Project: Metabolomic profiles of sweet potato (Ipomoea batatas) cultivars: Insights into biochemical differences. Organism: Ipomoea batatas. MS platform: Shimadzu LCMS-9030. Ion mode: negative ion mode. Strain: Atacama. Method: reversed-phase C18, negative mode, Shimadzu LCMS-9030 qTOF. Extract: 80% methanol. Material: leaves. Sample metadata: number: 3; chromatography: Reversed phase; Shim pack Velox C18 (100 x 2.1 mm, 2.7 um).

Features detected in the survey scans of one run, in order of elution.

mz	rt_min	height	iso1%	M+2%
489.0350	2.36	1.1e3	-	-
427.0419	2.36	2.2e3	-	-
459.0528	2.36	1.8e3	-	-
468.0006	2.37	2.2e3	-	-
137.0240	2.37	1.3e3	-	-
415.0890	2.37	1.5e3	-	-
391.0652	2.37	2.4e3	-	-
438.0740	2.37	2.2e3	-	-
153.0190	2.41	2.6e3	-	-
367.0654	2.45	1.7e3	-	-
241.1081	2.51	1.1e3	-	-
705.1687	2.51	2.0e3	-	-
239.9032	2.52	9.8e2	-	-
503.1416	2.54	2.5e3	-	-
174.9559	2.57	1.4e3	-	-
112.9852	2.60	1.5e3	-	-
285.0616	2.62	1.3e3	-	-
207.9311	2.66	1.3e3	-	-
293.1146	2.67	1.0e3	-	-
190.9282	2.68	9.7e2	-	-
399.0941	2.69	1.2e3	-	-
298.8073	2.73	1.3e3	-	-
418.1078	2.82	3.1e3	-	-
409.0452	2.82	1.8e3	-	-
411.0905	2.83	1.3e3	-	-
485.0942	2.83	2.0e3	-	-
503.1414	2.85	2.2e3	28	-
484.1040	2.88	2.3e3	-	-
135.0110	2.90	1.2e3	-	-
409.0756	2.90	3.9e3	-	-
278.9596	2.91	1.1e3	-	-
247.0224	2.91	2.6e3	-	-
323.9576	2.92	1.9e3	-	-
359.0773	2.92	2.5e3	-	-
303.9000	2.92	1.1e3	-	-
411.9890	2.92	3.8e3	-	-
136.0482	2.93	1.7e3	-	-
412.9922	2.94	1.1e3	-	-
135.0153	2.95	1.8e3	-	-
134.0371	2.95	1.1e3	-	-
177.0191	2.95	9.9e2	-	-
353.2236	2.96	1.2e3	-	-
586.0421	2.99	3.9e3	-	-
541.1175	2.99	2.0e3	-	-
443.0578	2.99	2.5e3	-	-
515.1415	2.99	1.9e3	-	-
413.0444	2.99	1.2e3	-	-
354.3266	2.99	9.8e2	-	-
423.0803	3.00	1.2e3	-	-
587.0463	3.00	1.3e3	-	-
707.3684	3.01	1.1e3	-	-
178.9945	3.01	9.8e2	-	-
437.0435	3.01	1.8e3	-	-
135.0147	3.01	1.1e3	-	-
353.9507	3.01	1.0e3	-	-
542.1261	3.01	1.3e3	-	-
717.1660	3.02	2.6e3	44	-
533.1307	3.02	1.7e3	-	-
707.9260	3.03	1.0e3	-	-
707.7946	3.03	1.6e3	-	-
422.0790	3.04	4.2e3	-	-
708.0811	3.05	1.1e3	-	-
707.8120	3.05	1.3e3	-	-
707.6660	3.05	1.0e3	-	-
531.1151	3.06	1.1e3	-	-
353.3636	3.06	1.5e3	-	-
389.0647	3.07	2.0e3	-	-
353.0417	3.07	1.5e3	-	-
857.2378	3.07	1.4e3	-	-
483.0463	3.07	9.8e2	-	-
353.5989	3.07	2.1e3	-	-
709.0285	3.07	1.4e3	-	-
707.3810	3.08	1.3e3	-	-
707.6383	3.08	1.1e3	-	-
391.0616	3.08	9.6e2	-	-
391.0456	3.09	1.6e3	-	-
709.1192	3.09	1.1e3	-	-
709.0826	3.09	1.1e3	-	-
354.2550	3.10	1.1e3	-	-
708.3557	3.10	1.1e3	-	-
708.3972	3.10	1.6e3	-	-
354.8398	3.11	1.1e3	-	-
473.0402	3.11	2.5e3	-	-
708.1276	3.12	1.8e3	-	-
708.0604	3.12	1.1e3	-	-
353.7222	3.12	1.7e3	-	-
353.6572	3.13	1.8e3	-	-
709.5582	3.13	9.9e2	-	-
353.4429	3.14	1.1e3	-	-
353.9227	3.14	1.0e3	-	-
354.2319	3.14	1.5e3	-	-
710.1268	3.14	1.0e3	-	-
707.6065	3.14	2.4e3	-	-
709.4514	3.15	1.2e3	-	-
354.0537	3.15	1.2e3	-	-
495.9923	3.15	1.1e3	-	-
354.6597	3.15	1.1e3	-	-
707.9628	3.16	1.4e3	-	-
353.6789	3.16	1.2e3	-	-
914.1982	3.16	1.0e3	-	-
